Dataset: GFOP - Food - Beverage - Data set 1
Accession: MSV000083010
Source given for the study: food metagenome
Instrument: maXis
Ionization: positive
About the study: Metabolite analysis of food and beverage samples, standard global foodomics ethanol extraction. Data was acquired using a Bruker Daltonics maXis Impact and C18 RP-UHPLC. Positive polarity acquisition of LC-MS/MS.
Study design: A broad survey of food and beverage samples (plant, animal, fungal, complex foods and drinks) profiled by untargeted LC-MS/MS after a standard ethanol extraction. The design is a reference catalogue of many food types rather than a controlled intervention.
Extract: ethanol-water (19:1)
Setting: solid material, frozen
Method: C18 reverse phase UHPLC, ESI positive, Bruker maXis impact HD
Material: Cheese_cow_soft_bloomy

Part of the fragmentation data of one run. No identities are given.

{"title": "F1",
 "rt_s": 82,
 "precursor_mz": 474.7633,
 "ions": [[72.0825, 6], [84.0814, 6], [104.0524, 7], [129.1022, 100], [130.1064, 5], [150.0587, 23], [157.0971, 17], [216.1358, 25], [228.1691, 5], [240.1328, 10], [297.1947, 8], [315.2008, 10], [396.7126, 7], [474.7619, 5]]}

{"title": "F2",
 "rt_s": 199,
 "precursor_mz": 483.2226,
 "ions": [[86.0957, 10], [104.0526, 22], [127.0856, 100], [129.1012, 81], [150.0595, 10], [175.0892, 66], [203.0825, 10], [217.0804, 13], [233.0923, 11], [242.1864, 11], [245.0767, 20], [260.1067, 12], [261.0883, 17], [406.2058, 14]]}

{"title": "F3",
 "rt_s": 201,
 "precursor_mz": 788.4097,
 "ions": [[157.1076, 1], [241.1285, 1], [243.1321, 1], [269.1226, 1], [286.1500, 1], [511.2477, 1], [528.2742, 1], [657.3151, 1], [658.3054, 1], [675.3264, 5], [676.3291, 2], [771.3828, 4], [772.3858, 2], [788.4097, 100]]}

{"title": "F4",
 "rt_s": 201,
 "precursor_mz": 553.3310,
 "ions": [[70.0652, 3], [130.0488, 3], [147.0757, 19], [169.1330, 3], [183.1480, 16], [197.1274, 3], [211.1429, 26], [212.1462, 3], [227.1018, 4], [244.1278, 100], [245.1295, 13], [310.2114, 5], [343.1944, 4], [553.3295, 13]]}

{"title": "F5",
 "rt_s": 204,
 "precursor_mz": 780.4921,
 "ions": [[84.0805, 4], [197.1280, 4], [197.1630, 4], [244.1277, 58], [245.1300, 7], [310.2097, 5], [341.2523, 10], [440.2477, 22], [441.2500, 5], [509.3776, 9], [537.3719, 30], [538.3756, 9], [553.3325, 6], [780.4922, 100]]}

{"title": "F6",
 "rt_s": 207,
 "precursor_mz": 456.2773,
 "ions": [[70.0651, 13], [115.0853, 18], [169.1317, 22], [197.1265, 36], [198.1224, 33], [226.1164, 76], [242.1473, 54], [243.1320, 46], [244.1302, 13], [260.1581, 31], [340.1835, 27], [357.2096, 100], [358.2130, 19], [456.2770, 19]]}

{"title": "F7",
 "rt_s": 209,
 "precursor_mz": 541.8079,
 "ions": [[70.0649, 5], [105.0648, 4], [129.1008, 8], [130.0488, 8], [147.0749, 37], [216.0960, 15], [216.1322, 13], [227.1002, 10], [244.1267, 100], [245.1296, 13], [303.1271, 6], [512.2770, 8], [530.2878, 13], [531.2906, 4]]}

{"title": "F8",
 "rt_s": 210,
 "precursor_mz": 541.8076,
 "ions": [[70.0650, 5], [105.0651, 5], [129.1009, 10], [130.0484, 8], [147.0748, 36], [216.0961, 15], [216.1324, 15], [227.1010, 10], [244.1268, 100], [245.1291, 12], [303.1263, 7], [431.2202, 5], [512.2774, 7], [530.2861, 14]]}

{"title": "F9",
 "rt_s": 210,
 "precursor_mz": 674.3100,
 "ions": [[183.1476, 60], [200.1010, 40], [201.0852, 39], [211.1420, 37], [218.1114, 64], [219.0779, 28], [247.0724, 32], [339.1991, 60], [340.2021, 12], [344.1240, 44], [411.2196, 12], [428.2463, 100], [429.2486, 21], [457.2060, 11]]}

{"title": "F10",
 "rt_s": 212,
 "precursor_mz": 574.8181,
 "ions": [[115.0850, 29], [173.1262, 32], [226.1164, 63], [231.1222, 34], [231.1680, 32], [266.1589, 33], [355.1577, 64], [395.2168, 45], [436.2253, 32], [459.7385, 100], [460.2396, 49], [547.2952, 32], [564.3198, 99], [565.3228, 33]]}

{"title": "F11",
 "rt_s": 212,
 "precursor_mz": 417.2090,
 "ions": [[70.0653, 10], [116.0698, 10], [120.0791, 20], [127.0852, 94], [128.0879, 8], [136.0742, 5], [155.0800, 100], [156.0819, 8], [157.1322, 6], [217.1304, 6], [226.1161, 11], [263.1343, 4], [274.1512, 6], [302.1470, 9]]}

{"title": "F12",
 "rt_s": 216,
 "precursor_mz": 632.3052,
 "ions": [[102.0537, 26], [132.1003, 25], [197.1261, 42], [215.1363, 100], [225.1205, 29], [231.0945, 20], [241.0788, 26], [243.1309, 95], [244.1335, 13], [259.0892, 37], [354.1616, 33], [372.1717, 44], [390.1819, 12], [501.2124, 13]]}
